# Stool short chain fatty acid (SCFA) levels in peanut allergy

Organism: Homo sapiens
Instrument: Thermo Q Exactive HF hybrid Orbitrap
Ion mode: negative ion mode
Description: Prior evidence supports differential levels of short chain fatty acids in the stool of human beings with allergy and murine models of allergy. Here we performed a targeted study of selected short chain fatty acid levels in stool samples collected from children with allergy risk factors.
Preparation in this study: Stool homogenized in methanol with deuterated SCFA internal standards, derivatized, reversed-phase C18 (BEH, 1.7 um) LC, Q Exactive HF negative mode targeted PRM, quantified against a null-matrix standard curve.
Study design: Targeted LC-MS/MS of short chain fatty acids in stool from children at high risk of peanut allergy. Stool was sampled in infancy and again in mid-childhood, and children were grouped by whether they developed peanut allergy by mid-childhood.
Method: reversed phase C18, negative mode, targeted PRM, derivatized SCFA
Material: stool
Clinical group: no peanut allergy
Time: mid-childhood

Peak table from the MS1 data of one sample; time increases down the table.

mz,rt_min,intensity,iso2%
170.985,4.02,2.3e4,-
206.057,4.02,2.0e4,-
198.113,4.02,1.5e4,-
230.882,4.03,2.1e4,-
349.867,4.04,2.5e4,-
335.862,4.04,2.1e4,-
188.949,4.04,2.0e4,-
181.038,4.04,2.0e4,-
426.828,4.05,2.5e4,-
388.800,4.05,2.4e4,-
262.858,4.05,2.4e4,-
254.078,4.05,2.2e4,-
214.859,4.05,2.2e4,-
348.812,4.05,2.1e4,-
407.781,4.05,2.0e4,-
328.830,4.05,2.0e4,-
190.946,4.05,1.9e4,-
314.874,4.05,1.8e4,-
296.820,4.05,1.8e4,-
312.859,4.05,1.8e4,-
453.786,4.05,1.7e4,-
375.862,4.05,1.6e4,-
299.100,4.05,1.6e4,-
474.834,4.05,1.5e4,-
447.814,4.05,1.2e4,-
279.861,4.05,1.2e4,-
308.890,4.05,1.2e4,-
266.854,4.06,2.6e4,-
381.787,4.06,2.5e4,-
195.924,4.06,2.5e4,-
498.784,4.06,2.4e4,-
266.948,4.06,2.4e4,-
240.062,4.06,2.4e4,-
208.824,4.06,2.3e4,-
182.921,4.06,2.1e4,-
324.882,4.06,2.1e4,-
150.933,4.06,2.0e4,-
365.814,4.06,2.0e4,-
446.766,4.06,1.9e4,-
153.868,4.06,1.9e4,-
200.880,4.06,1.8e4,-
171.931,4.06,1.8e4,-
223.847,4.06,1.6e4,-
213.911,4.06,1.6e4,-
218.963,4.06,1.4e4,-
233.936,4.06,1.2e4,-
319.810,4.06,2.5e4,-
195.054,4.06,2.3e4,-
236.887,4.06,2.3e4,-
286.841,4.06,2.1e4,-
334.842,4.06,1.8e4,-
286.912,4.06,1.8e4,-
301.824,4.06,1.8e4,-
219.862,4.06,1.8e4,-
322.863,4.06,1.7e4,-
200.890,4.06,1.6e4,-
268.868,4.06,1.5e4,-
423.849,4.07,2.5e4,-
211.914,4.07,2.3e4,-
244.900,4.07,2.0e4,-
337.889,4.07,1.9e4,-
410.842,4.07,1.9e4,-
186.892,4.07,1.7e4,-
161.913,4.07,1.7e4,-
182.045,4.07,1.6e4,-
469.781,4.07,1.4e4,-
213.873,4.07,1.3e4,-
271.113,4.07,1.2e4,-
447.827,4.07,1.1e4,-
369.906,4.08,1.6e4,-
295.882,4.08,1.5e4,-
296.864,4.08,1.5e4,-
237.924,4.08,1.5e4,-
235.989,4.09,2.4e4,-
390.874,4.09,2.1e4,-
267.887,4.09,2.1e4,-
455.821,4.09,1.9e4,-
277.906,4.09,1.8e4,-
389.829,4.09,1.4e4,-
161.925,4.09,1.1e4,-
266.873,4.10,2.2e4,-
463.768,4.10,1.7e4,-
219.931,4.10,1.7e4,-
267.953,4.10,1.5e4,-
186.887,4.10,1.5e4,-
254.880,4.10,1.3e4,-
421.844,4.10,1.3e4,-
211.908,4.10,1.3e4,-
327.859,4.10,1.2e4,-
264.909,4.10,2.6e4,-
353.857,4.10,2.3e4,-
184.897,4.10,2.1e4,-
408.847,4.10,2.1e4,-
451.808,4.10,1.8e4,-
231.871,4.10,1.3e4,-
203.844,4.10,1.3e4,-
179.902,4.11,2.1e4,-
321.912,4.11,1.2e4,-
291.884,4.11,2.3e4,-
344.822,4.11,1.4e4,-
287.916,4.11,1.2e4,-
285.927,4.11,1.1e4,-
163.940,4.12,2.5e4,-
291.874,4.12,2.2e4,-
316.849,4.12,1.4e4,-
426.807,4.12,1.4e4,-
345.864,4.12,1.4e4,-
482.812,4.12,9.6e3,-
325.862,4.12,1.9e4,-
283.954,4.12,1.1e4,-
151.039,4.12,1.1e4,-
230.913,4.12,9.7e3,-
172.929,4.12,9.3e3,-
327.097,4.12,9.2e3,-
222.147,4.13,2.3e4,-
164.895,4.13,2.0e4,-
274.859,4.13,1.7e4,-
346.802,4.13,1.6e4,-
159.859,4.13,1.5e4,-
427.858,4.13,1.5e4,-
333.898,4.13,1.4e4,-
236.168,4.13,1.3e4,-
369.861,4.13,1.2e4,-
226.900,4.13,1.1e4,-
194.105,4.13,1.1e4,-
159.102,4.13,1.0e4,-
184.889,4.13,2.0e4,-
359.852,4.13,1.8e4,-
207.984,4.13,1.8e4,-
181.897,4.13,1.2e4,-
213.873,4.13,1.1e4,-
155.930,4.13,9.8e3,-
213.887,4.13,2.1e4,-
199.804,4.13,1.8e4,-
183.912,4.13,1.7e4,-
398.887,4.13,1.4e4,-
243.926,4.13,1.4e4,-
240.903,4.13,1.1e4,-
411.855,4.13,1.0e4,-
316.870,4.13,1.0e4,-
273.827,4.14,2.4e4,-
252.883,4.14,2.4e4,-
282.954,4.14,2.4e4,-
261.892,4.14,2.2e4,-
255.822,4.14,1.8e4,-
353.855,4.14,1.8e4,-
358.810,4.14,1.8e4,-
319.983,4.14,1.5e4,-
218.963,4.14,1.3e4,-
182.921,4.14,9.4e3,-
295.905,4.14,8.9e3,-
332.897,4.14,8.3e3,-
299.991,4.14,2.1e4,-
359.871,4.14,2.1e4,-
492.806,4.14,1.7e4,-
263.889,4.14,1.6e4,-
195.906,4.14,1.6e4,-
351.901,4.14,1.5e4,-
417.925,4.14,1.2e4,-
239.887,4.14,1.0e4,-
229.874,4.15,2.6e4,-
283.947,4.15,2.1e4,-
233.006,4.15,2.1e4,-
273.923,4.15,1.7e4,-
173.081,4.15,1.1e4,-
169.907,4.15,1.1e4,-
235.861,4.15,2.5e4,-
207.878,4.15,2.0e4,-
372.904,4.15,1.3e4,-
414.789,4.15,1.1e4,-
369.844,4.15,1.0e4,-
208.019,4.15,9.8e3,-
181.931,4.15,9.2e3,-
179.998,4.15,8.7e3,-
304.917,4.16,2.5e4,-
292.909,4.16,2.2e4,-
418.846,4.16,1.8e4,-
323.900,4.16,1.6e4,-
171.019,4.16,1.5e4,-
402.855,4.16,1.2e4,-
155.873,4.16,7.9e3,-
233.999,4.16,1.4e4,-
275.994,4.16,1.4e4,-
177.844,4.16,1.3e4,-
333.838,4.16,1.3e4,-
325.868,4.16,8.7e3,-
257.819,4.16,1.8e4,-
298.940,4.16,1.5e4,-
429.860,4.16,1.1e4,-
164.046,4.16,9.3e3,-
410.812,4.17,2.4e4,-
353.857,4.17,2.2e4,-
261.920,4.17,1.9e4,-
354.835,4.17,1.3e4,-
228.960,4.17,1.2e4,-
213.897,4.17,1.0e4,-
185.081,4.17,9.5e3,-
235.989,4.17,2.4e4,-
265.851,4.17,2.4e4,-
275.824,4.17,2.1e4,-
196.946,4.17,1.7e4,-
222.147,4.17,1.6e4,-
354.858,4.17,1.4e4,-
294.986,4.17,1.1e4,-
393.849,4.17,1.1e4,-
267.848,4.18,1.9e4,-
236.912,4.18,1.7e4,-
226.899,4.18,1.2e4,-
354.896,4.18,9.2e3,-
321.903,4.18,2.1e4,-
433.871,4.18,1.7e4,-
377.867,4.18,1.6e4,-
283.929,4.18,1.4e4,-
342.843,4.18,1.3e4,-
170.832,4.18,1.2e4,-
223.902,4.19,1.9e4,-
355.893,4.19,1.4e4,-
237.907,4.19,1.3e4,-
463.768,4.19,1.2e4,-
349.901,4.19,9.2e3,-
242.887,4.19,8.8e3,-
405.876,4.19,8.7e3,-
237.897,4.19,2.0e4,-
332.932,4.19,1.6e4,-
372.904,4.19,1.5e4,-
395.961,4.19,1.2e4,-
316.906,4.19,1.0e4,-
392.870,4.19,9.9e3,-
209.929,4.19,9.3e3,-
181.897,4.19,9.0e3,-
383.857,4.19,8.7e3,-
315.864,4.20,1.9e4,-
341.905,4.20,1.2e4,-
234.934,4.20,1.2e4,-
335.835,4.20,8.9e3,-
403.878,4.21,2.4e4,-
199.939,4.21,9.2e3,-
196.975,4.21,9.1e3,-
164.034,4.21,9.1e3,-
287.913,4.21,8.8e3,-
320.904,4.21,1.5e4,-
350.876,4.21,1.1e4,-
240.870,4.21,9.3e3,-
303.937,4.21,8.6e3,-
194.008,4.21,7.5e3,-
234.911,4.22,2.1e4,-
216.918,4.22,1.4e4,-
247.885,4.22,9.6e3,-
329.937,4.22,9.5e3,-
180.930,4.22,8.2e3,-
235.990,4.22,2.2e4,-
207.984,4.22,1.5e4,-
222.147,4.22,1.1e4,-
236.168,4.22,8.5e3,-
239.887,4.22,7.6e3,-
171.019,4.22,1.5e4,-
216.013,4.22,1.1e4,-
289.886,4.22,9.4e3,-
227.912,4.22,9.2e3,-
325.906,4.22,7.4e3,-
299.851,4.22,7.1e3,-
299.841,4.23,1.0e4,-
239.896,4.23,9.8e3,-
159.964,4.23,7.2e3,-
411.894,4.24,1.3e4,-
320.891,4.24,9.7e3,-
235.863,4.24,1.5e4,-
194.946,4.24,1.2e4,-
387.875,4.24,1.0e4,-
248.887,4.24,9.8e3,-
317.945,4.24,8.6e3,-
161.925,4.24,8.2e3,-
226.900,4.25,1.1e4,-
354.896,4.25,1.1e4,-
333.929,4.25,1.0e4,-
223.918,4.25,9.2e3,-
154.973,4.25,6.4e3,-
259.910,4.26,7.1e3,-
374.907,4.26,6.9e3,-
287.915,4.27,9.2e3,-
245.853,4.27,8.4e3,-
177.844,4.27,7.4e3,-
220.965,4.27,7.0e3,-
174.914,4.27,7.5e3,-
266.882,4.27,6.7e3,-
343.894,4.28,9.1e3,-
227.966,4.28,7.9e3,-
255.882,4.28,7.6e3,-
160.841,4.28,7.5e3,-
196.061,4.28,7.4e3,-
156.987,4.28,6.5e3,-
406.257,4.28,1.8e4,-
295.882,4.28,1.6e4,-
181.937,4.28,1.5e4,-
216.909,4.28,9.2e3,-
170.832,4.28,9.2e3,-
335.896,4.28,8.5e3,-
210.949,4.28,8.1e3,-
181.897,4.28,5.7e3,-
194.936,4.28,1.3e4,-
216.928,4.28,8.7e3,-
240.870,4.28,7.5e3,-
169.907,4.28,7.0e3,-
244.985,4.28,6.3e3,-
405.876,4.29,9.7e3,-
185.081,4.29,8.7e3,-
379.821,4.29,7.1e3,-
156.924,4.30,1.5e4,-
207.984,4.30,1.4e4,-
185.042,4.30,1.1e4,-
329.937,4.30,9.1e3,-
333.929,4.30,8.2e3,-
218.963,4.30,8.1e3,-
320.886,4.30,7.2e3,-
239.128,4.30,6.7e3,-
159.964,4.30,6.5e3,-
255.951,4.30,6.2e3,-
370.886,4.30,9.5e3,-
463.768,4.30,7.7e3,-
312.888,4.30,6.4e3,-
236.168,4.30,6.4e3,-
169.833,4.31,2.2e4,-
237.897,4.31,1.3e4,-
183.027,4.31,1.2e4,-
187.014,4.31,7.9e3,-
268.868,4.31,7.5e3,-
300.919,4.31,7.6e3,-
194.926,4.31,6.6e3,-
248.909,4.31,6.4e3,-
297.901,4.32,1.7e4,-
308.916,4.32,7.6e3,-
216.013,4.32,1.2e4,-
191.930,4.32,7.7e3,-
236.887,4.32,6.9e3,-
169.050,4.32,8.1e3,-
246.936,4.32,6.8e3,-
276.922,4.33,1.2e4,-
287.916,4.33,8.8e3,-
319.888,4.33,7.9e3,-
180.930,4.33,7.6e3,-
283.954,4.33,7.4e3,-
343.893,4.33,6.6e3,-
223.902,4.33,1.8e4,-
213.873,4.33,8.6e3,-
213.918,4.33,8.1e3,-
240.870,4.33,8.1e3,-
185.006,4.33,6.2e3,-
210.949,4.33,5.9e3,-
235.990,4.34,2.1e4,-
301.934,4.34,2.0e4,-
181.946,4.34,1.7e4,-
196.946,4.34,1.5e4,-
265.031,4.34,1.4e4,-
207.984,4.34,1.3e4,-
226.899,4.34,9.7e3,-
298.940,4.34,9.6e3,-
155.930,4.34,8.1e3,-
255.882,4.34,7.8e3,-
369.844,4.34,7.7e3,-
322.914,4.34,6.8e3,-
379.821,4.34,5.9e3,-
305.918,4.34,1.3e4,-
389.891,4.34,1.2e4,-
206.057,4.34,8.7e3,-
254.078,4.34,8.0e3,-
224.095,4.34,7.2e3,-
191.930,4.34,6.9e3,-
482.812,4.34,6.0e3,-
303.932,4.35,1.0e4,-
154.973,4.35,8.7e3,-
176.951,4.35,8.2e3,-
320.891,4.35,7.8e3,-
447.827,4.35,7.2e3,-
200.890,4.35,7.1e3,-
216.928,4.35,6.4e3,-
172.929,4.35,1.3e4,-
228.960,4.35,1.0e4,-
287.913,4.35,8.3e3,-
238.109,4.35,7.3e3,-
239.128,4.35,7.3e3,-
208.973,4.35,5.8e3,-
216.909,4.36,8.5e3,-
327.859,4.36,7.5e3,-
156.987,4.36,7.2e3,-
255.918,4.36,6.8e3,-
347.942,4.36,6.2e3,-
273.884,4.36,5.2e3,-
333.898,4.36,1.9e4,-
363.869,4.36,1.3e4,-
359.862,4.36,1.0e4,-
289.885,4.36,7.7e3,-
336.891,4.36,7.3e3,-
353.856,4.36,1.3e4,-
388.891,4.36,1.2e4,-
245.853,4.36,8.1e3,-
195.927,4.36,6.3e3,-
292.987,4.37,6.6e3,-
268.868,4.37,6.4e3,-
222.906,4.37,8.3e3,-
287.915,4.37,8.2e3,-
